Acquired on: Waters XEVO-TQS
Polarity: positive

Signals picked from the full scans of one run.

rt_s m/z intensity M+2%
85 452.912 1.3e8 -
85 452.848 1.3e8 -
85 452.784 1.3e8 -
85 452.720 1.3e8 -
85 452.656 1.3e8 -
85 452.976 1.3e8 -
85 453.040 1.3e8 -
86 452.592 1.3e8 -
86 452.528 1.3e8 -
86 452.464 1.3e8 -
86 452.400 1.3e8 -
86 149.208 1.3e8 -
86 149.144 1.3e8 -
86 149.080 1.3e8 -
86 149.016 1.3e8 -
86 148.952 1.3e8 -
86 453.296 1.3e8 -
86 453.232 1.3e8 -
86 453.168 1.3e8 -
86 453.104 1.3e8 -
86 148.888 1.3e8 -
86 148.824 1.3e8 -
86 148.760 1.3e8 -
86 148.696 1.3e8 -
86 148.632 1.3e8 -
86 148.568 1.3e8 -
86 148.504 1.3e8 -
86 148.440 1.3e8 -
86 453.360 1.3e8 -
86 414.957 1.3e8 -
86 452.336 1.3e8 -
86 414.893 1.3e8 -
86 415.021 1.3e8 -
86 414.829 1.3e8 -
86 414.765 1.3e8 -
86 415.085 1.3e8 -
86 414.701 1.2e8 -
86 415.149 1.2e8 -
86 414.573 1.2e8 -
86 414.637 1.1e8 -
86 453.424 1.1e8 -
86 415.213 1.0e8 -
86 149.272 1.0e8 -
86 414.509 1.0e8 -
86 453.488 1.0e8 -
86 453.872 9.8e7 -
86 453.552 9.6e7 -
86 415.277 9.6e7 -
86 453.680 9.6e7 -
86 453.808 9.4e7 -
86 454.064 9.0e7 -
86 454.000 9.0e7 -
86 453.936 8.9e7 -
86 453.616 8.9e7 -
86 453.744 8.5e7 -
86 454.128 8.0e7 -
86 148.376 8.0e7 -
86 454.192 7.4e7 -
86 415.341 7.4e7 -
86 414.445 7.4e7 -
86 452.272 7.0e7 -
86 454.256 6.5e7 -
86 454.320 5.3e7 -
86 415.405 5.2e7 -
86 149.336 4.6e7 -
86 686.211 3.8e7 -
88 459.633 4.0e7 -
90 334.567 6.0e7 -
90 240.159 5.0e7 -
90 240.031 4.8e7 -
90 239.967 4.7e7 -
90 239.903 4.7e7 -
90 240.095 4.7e7 -
90 240.223 4.6e7 -
90 305.572 4.6e7 -
90 240.287 4.4e7 -
90 240.351 4.3e7 -
90 362.537 4.3e7 -
90 239.775 4.1e7 -
90 239.711 3.7e7 -
90 388.075 3.1e7 -
90 388.331 2.6e7 -
91 331.431 4.8e7 -
91 388.203 2.9e7 -
91 388.267 2.8e7 -
91 387.883 2.6e7 -
93 362.601 2.6e7 -
95 733.447 5.7e7 -
95 729.990 5.1e7 -
96 359.465 5.0e7 -
113 361.641 3.0e7 -
113 834.255 3.0e7 -
114 760.713 2.8e7 -
114 831.182 2.6e7 -
115 833.615 4.5e7 -
115 733.895 4.1e7 -
115 833.487 4.1e7 -
115 833.167 4.0e7 -
115 833.935 3.7e7 -
115 834.511 2.5e7 -
115 327.206 2.4e7 -
115 834.575 2.3e7 -
117 733.575 4.6e7 -
117 733.767 4.0e7 -
117 734.023 3.2e7 -
117 714.693 3.2e7 -
117 686.979 2.4e7 -
118 712.197 5.0e7 -
118 833.743 4.0e7 -
118 833.999 3.7e7 -
118 834.063 3.5e7 -
118 686.723 3.2e7 -
119 833.551 4.3e7 -
119 833.359 4.2e7 -
119 750.792 3.7e7 -
119 751.112 3.2e7 -
119 750.472 3.1e7 -
119 712.325 2.9e7 -
119 686.787 2.8e7 -
119 686.851 2.8e7 -
119 687.043 2.5e7 -
120 832.335 5.1e7 -
120 833.679 4.4e7 -
120 750.664 3.4e7 -
120 750.600 3.4e7 -
120 750.536 3.2e7 -
120 751.048 3.1e7 -
120 714.757 2.9e7 -
120 750.344 2.9e7 -
120 751.176 2.7e7 -
120 714.949 2.6e7 -
121 694.276 4.0e7 -
121 750.728 3.6e7 -
121 750.856 3.4e7 -
121 750.920 3.3e7 -
121 612.221 3.1e7 -
121 714.565 3.0e7 -
121 714.437 2.9e7 -
121 714.885 2.7e7 -
121 535.671 2.4e7 -
121 834.703 2.3e7 -
122 709.061 3.8e7 -
122 757.193 3.1e7 -
122 734.087 2.8e7 -
122 714.821 2.8e7 -
123 733.639 5.0e7 -
123 733.511 4.8e7 -
123 733.703 4.4e7 -
123 733.959 3.9e7 -
123 714.373 2.5e7 -
123 834.639 2.5e7 -
125 513.589 4.7e7 -
125 833.231 4.4e7 -
125 833.423 4.2e7 -
125 760.649 3.0e7 -
125 750.408 2.9e7 -
125 760.521 2.8e7 -
125 760.777 2.8e7 -
125 714.501 2.6e7 -
125 612.285 2.5e7 -
125 535.991 2.5e7 -
126 832.847 4.8e7 -
126 832.911 4.7e7 -
126 832.975 4.2e7 -
126 750.984 3.6e7 -
126 760.585 2.9e7 -
126 834.383 2.8e7 -
126 834.319 2.8e7 -
126 535.799 2.7e7 -
126 760.969 2.7e7 -
127 487.475 5.1e7 -
127 833.295 4.4e7 -
127 834.127 3.2e7 -
128 515.701 4.1e7 -
128 834.191 3.1e7 -
128 515.765 3.0e7 -
128 686.595 2.9e7 -
128 714.629 2.8e7 -
129 712.133 5.5e7 -
129 833.039 4.3e7 -
129 487.539 4.3e7 -
129 326.886 4.1e7 -
129 459.633 4.0e7 -
129 609.213 3.2e7 -
129 760.457 3.0e7 -
130 832.719 4.8e7 -
130 760.393 3.2e7 -
130 459.697 3.0e7 -
130 686.659 2.9e7 -
130 760.841 2.7e7 -
131 833.103 4.0e7 -
131 487.603 3.1e7 -
134 686.403 3.3e7 -
135 833.807 4.1e7 -
135 686.467 3.1e7 -
137 388.203 2.9e7 -
137 694.404 2.7e7 -
138 388.075 2.8e7 -
141 327.206 2.8e7 -
144 239.839 3.5e7 -
